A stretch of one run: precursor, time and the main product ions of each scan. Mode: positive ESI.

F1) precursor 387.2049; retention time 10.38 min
(158.9653, 26); (248.8978, 32); (339.3065, 30); (341.1960, 96); (385.2536, 100)

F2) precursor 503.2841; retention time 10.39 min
(169.0760, 5); (247.0306, 3); (319.2653, 3); (343.1677, 3); (357.1809, 5); (367.7304, 6); (399.2333, 12); (434.9802, 4);
(435.1650, 4); (451.2400, 6); (457.2640, 7); (457.2859, 7); (458.2704, 4); (496.8398, 5); (500.2889, 3); (500.4740, 4);
(501.2175, 4); (501.3020, 3); (501.3361, 12); (501.4436, 4); (503.2835, 100)

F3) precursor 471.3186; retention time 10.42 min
(181.9484, 34); (241.1952, 66); (365.2166, 45); (442.3893, 34); (443.3680, 49); (451.3460, 47); (456.7448, 77); (468.2744, 100);
(468.9818, 53); (469.2869, 49); (469.3206, 83); (469.4256, 49)

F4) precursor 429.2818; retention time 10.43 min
(90.9739, 7); (106.9617, 6); (162.1901, 5); (165.0952, 12); (176.1039, 4); (386.3598, 4); (386.9839, 7); (427.2697, 14);
(427.3033, 100)

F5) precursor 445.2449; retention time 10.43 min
(90.9751, 5); (137.0585, 3); (157.0298, 3); (165.0894, 7); (255.0593, 4); (319.9821, 2); (384.3822, 2); (399.2321, 14);
(400.2393, 3); (401.2116, 4); (402.0013, 2); (443.2536, 7); (443.2996, 37); (443.3337, 20); (445.2389, 100)

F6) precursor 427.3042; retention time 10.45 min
(82.0720, 7); (87.0583, 13); (90.9738, 10); (163.1113, 6); (165.0902, 14); (258.9979, 7); (308.1662, 8); (364.3152, 8);
(425.2982, 5); (427.3043, 100)

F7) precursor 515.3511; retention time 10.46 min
(87.0483, 7); (190.8991, 3); (218.8720, 2); (247.2187, 5); (256.2658, 3); (296.9765, 2); (308.2933, 4); (333.2682, 4);
(344.1449, 2); (344.9895, 2); (352.2958, 2); (353.2197, 2); (366.9801, 3); (381.2950, 3); (399.2320, 2); (447.0929, 2);
(459.8112, 2); (469.3316, 5); (471.3270, 4); (474.7955, 3); (512.3823, 2); (513.3632, 2); (513.4995, 2); (515.3525, 100)

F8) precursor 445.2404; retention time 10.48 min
(80.9466, 3); (135.1252, 5); (163.0005, 4); (167.0555, 4); (243.9598, 4); (279.0698, 3); (342.2019, 4); (389.2622, 3);
(391.2587, 5); (399.2065, 4); (399.2393, 10); (400.2418, 2); (404.9731, 2); (405.0345, 3); (443.2926, 21); (443.3377, 11);
(445.2402, 100)

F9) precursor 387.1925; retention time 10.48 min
(132.9876, 5); (211.0618, 4); (274.0820, 3); (295.1845, 4); (328.9611, 4); (341.2026, 20); (342.1848, 4); (370.3340, 4);
(385.2566, 37); (385.2949, 14); (387.1982, 100)

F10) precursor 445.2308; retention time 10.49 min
(87.0429, 29); (115.0581, 21); (116.9921, 23); (150.0649, 28); (157.0103, 30); (249.1906, 22); (273.8812, 20); (278.9603, 17);
(343.1982, 23); (353.2239, 17); (354.6882, 23); (355.2474, 22); (383.0048, 17); (389.2658, 21); (399.2338, 30); (400.2406, 19);
(443.2433, 33); (443.2963, 100); (443.3344, 67)

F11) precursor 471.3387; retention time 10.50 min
(219.0037, 6); (267.7985, 3); (335.0011, 4); (403.1566, 6); (409.2723, 3); (415.1706, 5); (423.1367, 5); (425.2929, 6);
(430.0023, 4); (430.2802, 5); (468.3499, 3); (469.1404, 5); (469.2146, 3); (469.3043, 6); (469.3318, 7); (469.4062, 3);
(469.4401, 5); (471.3332, 100)

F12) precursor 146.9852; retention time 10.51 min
(123.9643, 100); (133.9579, 30); (146.9827, 16)

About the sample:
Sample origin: Homo sapiens
Instrument: maXis impact HD
Sample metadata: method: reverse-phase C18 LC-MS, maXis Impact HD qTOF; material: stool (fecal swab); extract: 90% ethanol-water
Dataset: American Gut Phase 1 - Metabolomics
Tags: human, stool, fecal, metabolome
